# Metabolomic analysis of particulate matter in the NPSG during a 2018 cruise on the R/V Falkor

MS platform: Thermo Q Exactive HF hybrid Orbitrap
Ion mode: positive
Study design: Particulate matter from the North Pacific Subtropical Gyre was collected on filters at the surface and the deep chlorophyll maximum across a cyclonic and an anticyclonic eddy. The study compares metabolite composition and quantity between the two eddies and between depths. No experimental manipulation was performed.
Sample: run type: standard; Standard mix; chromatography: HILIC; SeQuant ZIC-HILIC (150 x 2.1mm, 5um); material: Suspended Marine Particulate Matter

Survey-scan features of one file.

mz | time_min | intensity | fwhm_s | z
195.088 | 0.09 | 1.9e5 | 4 | -
102.055 | 0.09 | 1.8e5 | 5 | -
60.045 | 0.09 | 1.6e5 | 12 | -
72.045 | 0.09 | 1.4e5 | 5 | -
85.040 | 0.09 | 9.3e4 | 3 | -
96.045 | 0.10 | 2.5e5 | 4 | -
98.097 | 0.10 | 2.3e5 | 5 | -
114.055 | 0.10 | 2.3e5 | 5 | -
96.081 | 0.10 | 2.1e5 | 4 | -
97.040 | 0.10 | 2.0e5 | 5 | -
195.025 | 0.10 | 2.0e5 | 4 | -
140.107 | 0.10 | 1.9e5 | 3 | -
228.069 | 0.10 | 1.9e5 | 8 | -
116.071 | 0.10 | 1.9e5 | 8 | -
110.060 | 0.10 | 1.9e5 | 286 | -
316.285 | 0.10 | 1.9e5 | 3 | -
102.034 | 0.10 | 1.8e5 | 3 | -
167.154 | 0.10 | 1.7e5 | 3 | -
95.061 | 0.10 | 1.7e5 | 8 | -
113.035 | 0.10 | 1.6e5 | 6 | -
344.316 | 0.10 | 1.5e5 | 4 | -
117.103 | 0.10 | 1.4e5 | 5 | -
281.248 | 0.10 | 1.4e5 | 3 | -
313.143 | 0.10 | 1.3e5 | 6 | -
98.060 | 0.10 | 1.3e5 | 9 | -
140.034 | 0.10 | 1.3e5 | 3 | -
126.055 | 0.10 | 1.0e5 | 4 | -
154.050 | 0.10 | 1.0e5 | 4 | -
163.133 | 0.10 | 9.8e4 | 77 | -
112.040 | 0.10 | 6.2e4 | 5 | -
256.263 | 0.12 | 1.8e5 | 35 | -
128.107 | 0.12 | 1.2e5 | 5 | -
212.164 | 0.12 | 1.1e5 | 4 | -
142.086 | 0.12 | 1.1e5 | 8 | -
136.076 | 0.12 | 1.0e5 | 50 | -
226.937 | 0.12 | 9.5e4 | 4 | -
126.091 | 0.12 | 9.3e4 | 22 | -
140.071 | 0.12 | 8.4e4 | 4 | -
228.232 | 0.12 | 8.4e4 | 30 | -
90.055 | 0.12 | 6.9e4 | 4 | -
260.186 | 0.12 | 6.4e4 | 42 | -
274.201 | 0.14 | 7.8e4 | 69 | -
318.227 | 0.14 | 6.3e4 | 32 | -
383.399 | 0.15 | 1.9e5 | 8 | -
352.233 | 0.15 | 1.5e5 | 68 | -
404.264 | 0.17 | 5.6e4 | 30 | -
392.264 | 0.17 | 5.4e4 | 31 | -
324.201 | 0.18 | 2.2e5 | 388 | -
364.233 | 0.18 | 1.8e5 | 124 | -
276.181 | 0.18 | 1.6e5 | 134 | -
294.191 | 0.18 | 1.5e5 | 59 | -
408.259 | 0.18 | 9.6e4 | 96 | -
348.238 | 0.18 | 7.6e4 | 37 | -
330.191 | 0.18 | 6.6e4 | 16 | -
240.123 | 0.18 | 5.1e4 | 18 | -
309.041 | 0.18 | 5.0e4 | 11 | -
336.238 | 0.18 | 4.6e4 | 16 | -
223.169 | 0.18 | 4.1e4 | 9 | -
236.149 | 0.20 | 5.9e4 | 22 | -
404.227 | 0.20 | 5.2e4 | 29 | -
110.068 | 0.20 | 4.7e4 | 4 | -
272.185 | 0.20 | 4.6e4 | 6 | -
138.103 | 0.20 | 4.2e4 | 6 | -
335.189 | 0.21 | 4.8e4 | 5 | -
308.207 | 0.23 | 1.0e5 | 108 | -
432.259 | 0.23 | 5.2e4 | 27 | -
320.207 | 0.24 | 2.2e5 | 428 | -
334.222 | 0.24 | 1.3e5 | 70 | -
418.243 | 0.24 | 6.6e4 | 93 | -
222.965 | 0.24 | 5.2e4 | 6 | -
167.118 | 0.24 | 4.7e4 | 14 | -
165.071 | 0.26 | 4.6e4 | 12 | -
264.180 | 0.29 | 7.0e4 | 99 | -
71.050 | 0.29 | 6.1e4 | 112 | -
244.118 | 0.29 | 4.6e4 | 11 | -
357.098 | 0.31 | 2.2e5 | 54 | -
362.217 | 0.31 | 2.0e5 | 423 | -
290.196 | 0.31 | 1.4e5 | 97 | -
136.112 | 0.31 | 1.1e5 | 431 | -
390.248 | 0.31 | 7.1e4 | 99 | -
366.249 | 0.31 | 6.7e4 | 43 | -
390.212 | 0.31 | 6.4e4 | 29 | -
422.275 | 0.31 | 6.2e4 | 31 | -
271.116 | 0.31 | 5.6e4 | 81 | -
335.189 | 0.31 | 5.6e4 | 10 | -
272.149 | 0.31 | 5.6e4 | 87 | -
214.144 | 0.31 | 4.9e4 | 21 | -
306.191 | 0.34 | 2.6e5 | 259 | -
346.222 | 0.34 | 1.0e5 | 124 | -
278.211 | 0.34 | 5.9e4 | 85 | -
289.164 | 0.34 | 4.9e4 | 17 | -
193.133 | 0.34 | 4.9e4 | 11 | -
344.206 | 0.34 | 4.5e4 | 11 | -
157.170 | 0.35 | 6.7e4 | 96 | -
135.102 | 0.35 | 6.6e4 | 72 | -
424.254 | 0.35 | 5.9e4 | 82 | -
110.105 | 0.35 | 5.1e4 | 43 | -
265.143 | 0.35 | 4.9e4 | 18 | -
273.170 | 0.35 | 4.9e4 | 20 | -
281.174 | 0.35 | 4.7e4 | 18 | -
350.217 | 0.37 | 1.7e5 | 125 | -
357.191 | 0.37 | 7.3e4 | 98 | -
290.269 | 0.37 | 5.6e4 | 64 | -
271.190 | 0.37 | 5.1e4 | 30 | -
448.254 | 0.37 | 4.8e4 | 11 | -
466.265 | 0.37 | 4.2e4 | 12 | -
322.222 | 0.38 | 5.4e4 | 31 | -
235.132 | 0.38 | 5.0e4 | 28 | -
272.185 | 0.38 | 4.5e4 | 6 | -
101.079 | 0.40 | 5.6e4 | 18 | -
381.231 | 0.40 | 5.1e4 | 20 | -
226.107 | 0.40 | 5.1e4 | 15 | -
138.099 | 0.43 | 5.7e4 | 20 | -
137.071 | 0.43 | 4.3e4 | 6 | -
153.102 | 0.46 | 5.1e4 | 39 | -
450.270 | 0.48 | 6.3e4 | 84 | -
154.094 | 0.48 | 4.6e4 | 6 | -
126.077 | 0.49 | 4.3e4 | 13 | -
221.153 | 0.51 | 4.6e4 | 13 | -
226.144 | 0.52 | 4.1e4 | 11 | -
360.238 | 0.54 | 6.6e4 | 84 | -
114.559 | 0.54 | 6.4e4 | 16 | -
225.020 | 0.54 | 4.2e4 | 6 | -
329.195 | 0.54 | 3.9e4 | 6 | -
340.196 | 0.55 | 6.2e4 | 51 | -
281.138 | 0.55 | 5.7e4 | 12 | -
294.952 | 0.57 | 8.4e4 | 105 | -
374.217 | 0.57 | 7.7e4 | 84 | -
329.158 | 0.57 | 5.4e4 | 28 | -
299.185 | 0.57 | 5.0e4 | 15 | -
244.118 | 0.57 | 4.9e4 | 8 | -
330.191 | 0.57 | 4.8e4 | 10 | -
183.028 | 0.57 | 4.4e4 | 21 | -
332.207 | 0.58 | 1.2e5 | 402 | -
183.138 | 0.58 | 9.9e4 | 420 | -
234.185 | 0.58 | 5.4e4 | 16 | -
338.181 | 0.58 | 4.8e4 | 29 | -
300.180 | 0.58 | 4.5e4 | 17 | -
197.081 | 0.58 | 4.4e4 | 8 | -
378.248 | 0.60 | 7.1e4 | 84 | -
205.143 | 0.60 | 6.2e4 | 81 | -
192.102 | 0.60 | 5.5e4 | 41 | -
189.113 | 0.60 | 5.0e4 | 27 | -
62.982 | 0.60 | 4.8e4 | 29 | -
448.254 | 0.60 | 4.7e4 | 6 | -
273.170 | 0.60 | 4.7e4 | 6 | -
243.159 | 0.60 | 4.5e4 | 28 | -
124.084 | 0.61 | 2.4e5 | 453 | -
280.263 | 0.61 | 2.0e5 | 127 | -
197.154 | 0.61 | 1.3e5 | 385 | -
336.326 | 0.61 | 1.2e5 | 123 | -
243.207 | 0.61 | 6.3e4 | 95 | -
226.107 | 0.61 | 5.2e4 | 9 | -
223.169 | 0.61 | 4.9e4 | 15 | -
184.097 | 0.61 | 4.7e4 | 11 | -
394.244 | 0.63 | 1.1e5 | 409 | -
122.105 | 0.63 | 5.4e4 | 6 | -
289.164 | 0.65 | 5.6e4 | 54 | -
198.149 | 0.65 | 5.5e4 | 37 | -
259.154 | 0.65 | 5.0e4 | 25 | -
199.169 | 0.65 | 4.4e4 | 11 | -
434.238 | 0.66 | 5.5e4 | 59 | -
110.068 | 0.66 | 4.7e4 | 9 | -
138.066 | 0.68 | 2.1e5 | 5 | -
166.098 | 0.68 | 1.8e5 | 72 | -
152.082 | 0.68 | 1.7e5 | 37 | -
167.093 | 0.68 | 1.7e5 | 4 | -
105.066 | 0.68 | 1.6e5 | 5 | -
151.098 | 0.68 | 1.5e5 | 9 | -
153.077 | 0.68 | 1.3e5 | 9 | -
114.055 | 0.68 | 1.3e5 | 5 | -
163.098 | 0.68 | 9.4e4 | 75 | -
149.082 | 0.68 | 9.2e4 | 109 | -
309.041 | 0.68 | 7.4e4 | 17 | -
148.087 | 0.68 | 6.7e4 | 93 | -
137.071 | 0.68 | 5.0e4 | 10 | -
90.055 | 0.68 | 4.6e4 | 22 | -
265.143 | 0.72 | 5.1e4 | 20 | -
101.025 | 0.72 | 3.9e4 | 6 | -
105.074 | 0.74 | 4.9e4 | 36 | -
236.149 | 0.74 | 4.6e4 | 17 | -
228.159 | 0.75 | 4.6e4 | 11 | -
193.134 | 0.75 | 4.6e4 | 12 | -
404.228 | 0.78 | 6.2e4 | 49 | -
143.067 | 0.78 | 5.3e4 | 6 | -
394.207 | 0.78 | 4.8e4 | 20 | -
220.154 | 0.78 | 4.2e4 | 12 | -
114.559 | 0.80 | 5.6e4 | 28 | -
138.099 | 0.80 | 5.1e4 | 21 | -
138.103 | 0.80 | 4.5e4 | 5 | -
271.190 | 0.81 | 6.3e4 | 22 | -
218.102 | 0.81 | 5.8e4 | 54 | -
102.034 | 0.81 | 5.2e4 | 14 | -
125.090 | 0.81 | 5.1e4 | 39 | -
338.181 | 0.81 | 5.0e4 | 18 | -
267.122 | 0.81 | 5.0e4 | 15 | -
404.264 | 0.81 | 4.8e4 | 13 | -
226.144 | 0.81 | 4.7e4 | 9 | -
140.004 | 0.81 | 4.7e4 | 21 | -
288.144 | 0.81 | 3.9e4 | 7 | -
383.399 | 0.83 | 6.6e4 | 21 | -
337.205 | 0.83 | 6.1e4 | 54 | -
225.123 | 0.83 | 5.2e4 | 27 | -
126.077 | 0.83 | 4.4e4 | 8 | -
448.254 | 0.83 | 4.4e4 | 13 | -
196.133 | 0.86 | 6.6e4 | 97 | -
318.227 | 0.86 | 5.6e4 | 32 | -
184.097 | 0.86 | 4.6e4 | 5 | -
240.123 | 0.86 | 4.4e4 | 12 | -
145.086 | 0.86 | 4.2e4 | 6 | -
212.074 | 0.87 | 5.3e4 | 7 | -
260.186 | 0.87 | 5.0e4 | 6 | -
101.079 | 0.89 | 5.1e4 | 15 | -
225.021 | 0.89 | 4.9e4 | 22 | -
107.049 | 0.92 | 5.6e4 | 53 | -
235.132 | 0.92 | 5.4e4 | 24 | -
137.107 | 0.92 | 4.5e4 | 10 | -
237.185 | 0.92 | 4.2e4 | 9 | -
213.160 | 0.94 | 4.6e4 | 4 | -
281.138 | 0.95 | 4.7e4 | 15 | -
97.102 | 0.97 | 4.0e4 | 6 | -
299.185 | 0.98 | 6.5e4 | 65 | -
422.275 | 0.98 | 4.5e4 | 24 | -
110.068 | 0.98 | 4.0e4 | 6 | -
381.230 | 1.00 | 4.5e4 | 13 | -
101.079 | 1.01 | 4.5e4 | 17 | -
62.982 | 1.01 | 4.4e4 | 7 | -
259.154 | 1.03 | 4.4e4 | 9 | -
96.056 | 1.04 | 6.2e4 | 14 | -
84.064 | 1.04 | 6.1e4 | 83 | -
165.071 | 1.04 | 5.9e4 | 40 | -
100.040 | 1.06 | 1.8e5 | 6 | -
103.087 | 1.06 | 1.3e5 | 24 | -
234.185 | 1.06 | 9.0e4 | 19 | -
106.065 | 1.06 | 6.6e4 | 33 | -
216.123 | 1.06 | 6.1e4 | 53 | -
112.062 | 1.06 | 5.1e4 | 4 | -
114.055 | 1.06 | 4.7e4 | 12 | -
309.169 | 1.06 | 4.2e4 | 9 | -
324.077 | 1.07 | 8.0e4 | 75 | -
214.144 | 1.07 | 5.2e4 | 34 | -
286.165 | 1.07 | 5.1e4 | 27 | -
212.074 | 1.09 | 8.7e4 | 27 | -
265.143 | 1.09 | 4.9e4 | 6 | -
83.086 | 1.10 | 6.7e4 | 126 | -
454.265 | 1.10 | 5.0e4 | 18 | -
125.045 | 1.10 | 4.9e4 | 14 | -
105.045 | 1.10 | 4.8e4 | 9 | -
97.040 | 1.12 | 4.5e4 | 16 | -
362.181 | 1.13 | 5.3e4 | 10 | -
237.185 | 1.13 | 4.3e4 | 11 | -
112.076 | 1.15 | 2.6e5 | 528 | -
360.201 | 1.15 | 7.5e4 | 137 | -
315.300 | 1.15 | 6.6e4 | 56 | -
184.097 | 1.15 | 5.7e4 | 20 | -
192.102 | 1.15 | 5.6e4 | 43 | -
105.074 | 1.15 | 5.5e4 | 16 | -
153.102 | 1.15 | 5.0e4 | 14 | -
273.170 | 1.15 | 4.9e4 | 16 | -
337.205 | 1.17 | 6.3e4 | 27 | -
96.045 | 1.18 | 5.9e4 | 27 | -
90.055 | 1.18 | 4.5e4 | 28 | -
105.066 | 1.18 | 4.4e4 | 9 | -
198.112 | 1.18 | 4.4e4 | 20 | -
329.158 | 1.20 | 6.3e4 | 51 | -
182.031 | 1.20 | 5.5e4 | 47 | -
228.159 | 1.20 | 4.9e4 | 35 | -
85.029 | 1.20 | 4.5e4 | 31 | -
226.107 | 1.23 | 5.7e4 | 48 | -
281.138 | 1.23 | 5.5e4 | 12 | -
244.118 | 1.23 | 4.8e4 | 37 | -
140.079 | 1.23 | 4.4e4 | 4 | -
101.026 | 1.24 | 4.4e4 | 10 | -
313.143 | 1.26 | 5.7e4 | 30 | -
404.264 | 1.26 | 4.5e4 | 4 | -
323.186 | 1.26 | 4.3e4 | 28 | -
228.232 | 1.27 | 5.4e4 | 39 | -
188.092 | 1.27 | 5.1e4 | 21 | -
338.181 | 1.27 | 5.0e4 | 11 | -
185.154 | 1.29 | 7.5e4 | 120 | -
277.199 | 1.29 | 7.4e4 | 117 | -
161.132 | 1.29 | 7.2e4 | 131 | -
271.190 | 1.29 | 5.5e4 | 15 | -
434.238 | 1.29 | 4.8e4 | 13 | -
281.174 | 1.29 | 4.5e4 | 10 | -
330.191 | 1.29 | 4.4e4 | 9 | -
195.088 | 1.29 | 3.9e4 | 7 | -
212.136 | 1.29 | 3.9e4 | 6 | -
237.148 | 1.30 | 1.2e5 | 418 | -
327.180 | 1.30 | 6.6e4 | 119 | -
346.186 | 1.30 | 6.2e4 | 87 | -
137.071 | 1.30 | 5.4e4 | 17 | -
290.269 | 1.30 | 5.2e4 | 6 | -
286.165 | 1.30 | 4.9e4 | 16 | -
151.148 | 1.32 | 9.8e4 | 391 | -
237.112 | 1.32 | 5.9e4 | 82 | -
97.102 | 1.32 | 5.2e4 | 16 | -
259.154 | 1.32 | 4.8e4 | 8 | -
268.155 | 1.32 | 4.5e4 | 7 | -
197.081 | 1.32 | 4.5e4 | 14 | -
373.093 | 1.33 | 2.1e5 | 97 | -
215.164 | 1.33 | 1.5e5 | 129 | -
196.097 | 1.33 | 6.1e4 | 95 | -
142.086 | 1.33 | 6.0e4 | 57 | -
225.021 | 1.33 | 5.7e4 | 26 | -
198.149 | 1.33 | 5.6e4 | 41 | -
422.275 | 1.33 | 5.4e4 | 9 | -
102.034 | 1.33 | 5.2e4 | 10 | -
199.169 | 1.33 | 5.0e4 | 16 | -
150.102 | 1.33 | 5.0e4 | 14 | -
225.123 | 1.33 | 4.8e4 | 10 | -
325.164 | 1.33 | 4.6e4 | 10 | -
240.123 | 1.33 | 4.5e4 | 5 | -
114.055 | 1.33 | 4.0e4 | 9 | -
140.079 | 1.35 | 5.4e4 | 11 | -
396.223 | 1.36 | 6.9e4 | 95 | -
187.144 | 1.36 | 6.1e4 | 80 | -
237.987 | 1.36 | 4.2e4 | 11 | -
138.066 | 1.38 | 5.2e4 | 5 | -
218.102 | 1.38 | 4.9e4 | 24 | -
189.113 | 1.39 | 4.6e4 | 24 | -
135.102 | 1.39 | 4.5e4 | 9 | -
105.066 | 1.41 | 4.9e4 | 8 | -
62.982 | 1.42 | 5.1e4 | 7 | -
193.086 | 1.42 | 5.0e4 | 18 | -
220.133 | 1.42 | 4.3e4 | 9 | -
193.134 | 1.47 | 5.3e4 | 23 | -
335.189 | 1.47 | 5.3e4 | 50 | -
214.144 | 1.47 | 4.5e4 | 17 | -
125.045 | 1.49 | 5.1e4 | 13 | -
383.399 | 1.49 | 4.6e4 | 17 | -
105.074 | 1.49 | 4.6e4 | 13 | -
265.143 | 1.49 | 4.4e4 | 22 | -
213.160 | 1.49 | 4.4e4 | 14 | -
313.044 | 1.50 | 9.3e4 | 118 | -
227.091 | 1.50 | 6.0e4 | 82 | -
329.196 | 1.50 | 5.1e4 | 16 | -
466.265 | 1.50 | 3.8e4 | 7 | -
73.532 | 1.52 | 5.0e4 | 14 | -
136.087 | 1.52 | 4.8e4 | 8 | -
240.123 | 1.52 | 4.8e4 | 6 | -
167.154 | 1.52 | 4.4e4 | 6 | -
434.275 | 1.52 | 4.2e4 | 5 | -
331.175 | 1.53 | 6.3e4 | 83 | -
281.174 | 1.53 | 4.8e4 | 5 | -
116.118 | 1.53 | 4.6e4 | 16 | -
310.310 | 1.55 | 1.5e5 | 113 | -
386.290 | 1.55 | 7.3e4 | 12 | -
354.212 | 1.55 | 6.2e4 | 87 | -
349.273 | 1.56 | 2.2e5 | 9 | 1
311.282 | 1.56 | 1.8e5 | 6 | -
301.216 | 1.56 | 1.5e5 | 8 | -
378.264 | 1.56 | 1.1e5 | 6 | -
310.276 | 1.56 | 1.0e5 | 8 | -
343.226 | 1.56 | 8.8e4 | 10 | -
279.158 | 1.56 | 7.4e4 | 125 | -
271.227 | 1.56 | 7.3e4 | 7 | -
376.196 | 1.56 | 5.7e4 | 88 | -
243.183 | 1.56 | 5.4e4 | 4 | -
281.138 | 1.56 | 5.2e4 | 10 | -
434.238 | 1.56 | 5.1e4 | 10 | -
306.247 | 1.58 | 1.9e5 | 7 | 1
327.277 | 1.58 | 1.7e5 | 11 | -
326.271 | 1.58 | 1.6e5 | 9 | -
308.260 | 1.58 | 1.1e5 | 11 | -
361.307 | 1.58 | 9.4e4 | 6 | -
323.222 | 1.58 | 7.7e4 | 7 | -
265.056 | 1.58 | 7.0e4 | 4 | -
277.216 | 1.58 | 6.4e4 | 6 | -
362.314 | 1.59 | 2.4e5 | 8 | -
367.284 | 1.59 | 1.7e5 | 10 | -
322.243 | 1.59 | 1.7e5 | 13 | -
273.185 | 1.59 | 1.5e5 | 7 | -
269.211 | 1.59 | 1.5e5 | 7 | -
365.268 | 1.59 | 1.1e5 | 13 | -
275.200 | 1.59 | 9.2e4 | 6 | -
133.032 | 1.59 | 9.1e4 | 5 | -
317.211 | 1.59 | 8.9e4 | 10 | -
309.266 | 1.59 | 8.7e4 | 25 | -
325.262 | 1.59 | 8.6e4 | 26 | -
352.248 | 1.59 | 8.5e4 | 5 | -
325.216 | 1.59 | 8.4e4 | 9 | -
405.334 | 1.59 | 7.8e4 | 14 | -
243.159 | 1.59 | 6.0e4 | 69 | -
273.170 | 1.59 | 5.3e4 | 19 | -
143.067 | 1.59 | 5.3e4 | 47 | -
396.037 | 1.59 | 5.3e4 | 37 | -
357.279 | 1.61 | 7.4e4 | 5 | -
406.340 | 1.62 | 1.6e5 | 9 | -
330.264 | 1.62 | 1.2e5 | 11 | -
269.238 | 1.62 | 1.0e5 | 6 | -
147.117 | 1.62 | 9.6e4 | 136 | -
289.216 | 1.62 | 9.2e4 | 12 | -
295.227 | 1.62 | 8.8e4 | 14 | -
251.200 | 1.62 | 7.8e4 | 12 | -
293.211 | 1.62 | 7.3e4 | 11 | -
304.232 | 1.62 | 7.2e4 | 12 | -
237.185 | 1.62 | 6.1e4 | 12 | -
375.287 | 1.62 | 5.7e4 | 6 | -
110.105 | 1.62 | 5.3e4 | 47 | -
